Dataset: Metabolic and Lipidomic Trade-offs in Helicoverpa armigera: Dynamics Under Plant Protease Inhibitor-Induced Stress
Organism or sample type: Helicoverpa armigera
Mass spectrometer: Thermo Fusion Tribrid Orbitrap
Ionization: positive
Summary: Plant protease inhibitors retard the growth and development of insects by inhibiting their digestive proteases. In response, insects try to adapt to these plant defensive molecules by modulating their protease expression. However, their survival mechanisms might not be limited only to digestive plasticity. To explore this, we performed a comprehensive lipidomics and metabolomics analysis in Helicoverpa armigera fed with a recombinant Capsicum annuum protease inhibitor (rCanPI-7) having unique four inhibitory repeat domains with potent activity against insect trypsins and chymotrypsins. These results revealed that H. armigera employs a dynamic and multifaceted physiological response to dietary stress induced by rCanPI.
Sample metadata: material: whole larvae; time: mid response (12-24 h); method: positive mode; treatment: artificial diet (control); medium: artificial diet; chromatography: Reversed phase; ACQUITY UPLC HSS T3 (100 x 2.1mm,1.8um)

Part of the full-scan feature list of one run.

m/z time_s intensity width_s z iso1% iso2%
449.2657 214 7.1e4 16 - - -
482.3221 214 6.1e4 11 - - -
286.2721 214 4.9e4 18 - - -
954.6463 215 5.6e5 16 1 57 26
1002.5986 215 2.1e5 18 1 49 -
449.2748 215 1.7e5 14 - - -
910.6347 215 1.1e5 16 1 90 -
480.2890 215 9.7e4 23 - - -
668.5125 215 8.3e4 13 - - -
513.4147 215 8.1e4 16 - - -
862.9614 215 6.9e4 14 - - -
1037.1138 215 6.5e4 13 2 147 -
642.4905 215 5.3e4 13 - - -
277.2143 217 1.2e6 22 - - -
1047.1461 217 4.2e5 13 2 106 -
1044.5873 217 2.9e5 16 1 50 22
890.6171 217 2.2e5 14 1 43 -
917.5810 217 1.9e5 11 1 52 -
1096.6017 217 1.3e5 13 - - -
291.2299 217 1.1e5 22 - - -
566.3903 217 1.0e5 23 - - -
895.5992 217 8.2e4 11 - - -
522.4184 217 7.7e4 16 - - -
1113.6022 217 6.7e4 20 - - -
343.3740 217 6.5e4 20 - - -
394.2930 217 6.0e4 18 - - -
298.2435 217 5.7e4 14 - - -
429.0857 217 5.7e4 18 - - -
1026.1231 217 5.2e4 16 2 162 -
351.1778 219 5.7e5 18 1 21 -
524.2678 219 4.2e5 41 1 36 -
467.2760 219 3.7e5 18 1 30 -
986.5926 219 3.6e5 13 1 75 20
462.2949 219 3.4e5 16 1 19 -
1007.5222 219 3.4e5 14 1 71 33
964.5852 219 2.9e5 13 1 64 25
980.6158 219 2.6e5 14 1 43 17
468.3866 219 2.2e5 27 - - -
456.4022 219 1.5e5 14 - - -
573.3867 219 1.4e5 40 - - -
